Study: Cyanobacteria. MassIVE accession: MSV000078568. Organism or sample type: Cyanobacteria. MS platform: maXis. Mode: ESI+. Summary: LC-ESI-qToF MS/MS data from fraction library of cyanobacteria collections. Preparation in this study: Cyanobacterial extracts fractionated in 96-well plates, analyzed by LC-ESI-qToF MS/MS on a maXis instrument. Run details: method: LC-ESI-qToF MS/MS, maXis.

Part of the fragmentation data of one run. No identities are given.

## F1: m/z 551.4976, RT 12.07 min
MAJOR, >10%: 142.062,177.123,202.104,226.949,231.112,282.316,330.925,413.214,481.257,482.260,485.393,503.237,514.211,549.315

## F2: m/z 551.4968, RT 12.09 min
MAJOR, >10%: 95.112,155.071,201.109,226.944,254.281,282.316,335.220,345.247,355.223,481.263,483.527,548.366,548.581,549.296

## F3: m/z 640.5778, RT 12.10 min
MAJOR, >10%: 209.036,226.949,242.093,265.956,283.266,300.967,365.074,473.243,485.309,507.138,553.297,570.319,637.552,640.587

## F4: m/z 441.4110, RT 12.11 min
MAJOR, >10%: 111.042,116.037,166.091,226.975,319.209,360.361,361.204,394.312,438.241,438.504,439.236,439.292,439.461,439.496

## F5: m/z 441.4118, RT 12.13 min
MAJOR, >10%: 130.156,201.098,214.257,331.171,371.157,372.174,397.420,419.977,428.386,438.242,438.504,439.235,439.330,439.508

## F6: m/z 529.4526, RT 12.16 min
MAJOR, >10%: 158.966,226.949,227.950,312.327,313.322,325.069,340.358,341.358,509.548,526.288,526.555,527.559
MINOR, <10%: 187.011,400.186

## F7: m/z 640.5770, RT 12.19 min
MAJOR, >10%: 122.097,130.984,155.066,200.952,226.947,243.949,255.236,362.922,371.165,569.306,570.320,637.385,637.630,638.597

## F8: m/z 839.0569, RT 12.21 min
MAJOR, >10%: 158.961,226.950,228.951,294.931,362.923,430.913,566.886,634.880,702.859,770.848,771.495,772.500
MINOR, <10%: 130.991,498.896

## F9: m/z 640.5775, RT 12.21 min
MAJOR, >10%: 150.124,226.950,228.955,255.237,265.969,283.262,370.074,485.938,497.270,569.302,570.318,606.379,638.406,638.679

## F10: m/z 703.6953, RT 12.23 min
MAJOR, >10%: 158.961,226.951,362.924,401.938,430.915,431.910,432.926,469.929,479.266,498.903,566.891,591.392,634.887,701.408

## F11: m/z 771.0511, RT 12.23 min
MAJOR, >10%: 158.964,226.951,362.927,430.912,498.899,566.887,634.871,703.516
MINOR, <10%: 182.159,226.997,300.146,327.885,414.779,704.498

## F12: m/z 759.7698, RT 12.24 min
MAJOR, >10%: 158.966,226.958,265.957,337.061,362.915,430.912,488.867,556.888,647.456,648.471,693.465,727.507,756.459,756.540

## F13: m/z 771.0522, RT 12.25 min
MAJOR, >10%: 158.964,226.952,265.969,362.927,430.911,498.900,566.887,634.877,703.510,767.538
MINOR, <10%: 568.894,705.531,768.536,768.731

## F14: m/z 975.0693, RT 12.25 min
MAJOR, >10%: 158.964,226.952,226.996,265.956,294.939,362.928,430.917,566.891,575.131,702.868,770.861,784.762,838.836,839.840

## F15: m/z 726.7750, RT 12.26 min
MAJOR, >10%: 129.986,207.077,226.948,302.979,312.294,350.132,362.914,448.257,605.087,636.532,647.022,685.436,686.487,687.463

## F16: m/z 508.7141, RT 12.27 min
MAJOR, >10%: 133.083,151.970,226.957,270.313,437.231,438.228,439.236,441.302,469.324,489.880,492.544,493.569,495.250,506.561

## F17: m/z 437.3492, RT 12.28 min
MAJOR, >10%: 149.024,226.951,232.977,237.080,259.081,320.850,371.166,371.204,373.273,432.772,434.288,435.216,435.305

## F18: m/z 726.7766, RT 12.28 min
MAJOR, >10%: 161.017,242.927,311.306,327.154,362.931,481.256,493.419,495.574,658.413,685.428,686.442,687.439,695.414,724.456

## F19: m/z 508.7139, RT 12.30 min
MAJOR, >10%: 268.318,371.159,372.174,373.146,421.218,439.142,441.301,442.302,464.267,464.511,471.316,492.548,505.313,506.573

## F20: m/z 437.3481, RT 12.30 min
MAJOR, >10%: 127.108,180.137,229.066,231.082,300.969,304.974,369.041,371.155,434.246,434.284,435.134,435.196,435.211,435.226

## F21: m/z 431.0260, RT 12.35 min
MAJOR, >10%: 161.006,227.007,228.010,311.370,363.021,429.424
MINOR, <10%: 159.004,227.052,295.006,309.244,356.242,428.358,428.390,429.345

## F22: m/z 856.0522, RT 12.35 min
MAJOR, >10%: 159.000,227.006,266.025,295.011,431.024,441.405,494.694,652.020,653.090,703.680,720.059,788.042,852.059,856.052

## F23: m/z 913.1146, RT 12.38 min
MAJOR, >10%: 159.041,227.060,431.120,494.802,495.803,496.807,911.099
MINOR, <10%: 161.042,201.047,243.041,244.059,351.269,363.099,470.135

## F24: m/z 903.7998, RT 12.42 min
MAJOR, >10%: 159.042,182.030,227.061,266.089,267.136,295.089,363.100,431.129,494.797,567.167,635.185,703.207,771.217,839.250

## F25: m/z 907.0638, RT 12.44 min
MAJOR, >10%: 159.035,227.061,266.085,363.101,494.806,499.140,567.171,635.178,703.208,771.220,772.228,839.247,904.001,905.007

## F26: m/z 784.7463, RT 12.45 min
MAJOR, >10%: 106.120,122.155,123.156,135.074,159.040,227.059,363.106,445.015,448.112,652.188,781.907,782.997
MINOR, <10%: 225.175,663.798

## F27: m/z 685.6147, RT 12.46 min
MAJOR, >10%: 227.006,494.674,683.601
MINOR, <10%: 107.097,159.000,198.035,228.014,266.029,285.924,363.012,373.025,431.014,461.395,520.166

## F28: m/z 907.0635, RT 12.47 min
MAJOR, >10%: 227.007,243.141,363.015,431.016,494.684,567.027,635.027,703.040,771.029,839.044,903.771
MINOR, <10%: 495.692,499.029,904.792

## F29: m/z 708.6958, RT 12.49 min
MAJOR, >10%: 439.309,495.386,496.391,497.398,551.464,552.466,607.536,608.542,663.616,664.618,665.621
MINOR, <10%: 227.009,363.013,553.468

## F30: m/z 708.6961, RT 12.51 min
MAJOR, >10%: 439.315,495.395,496.399,551.472,552.476,607.547,608.558,663.626,664.628,708.694
MINOR, <10%: 383.235,440.317,497.398,665.635
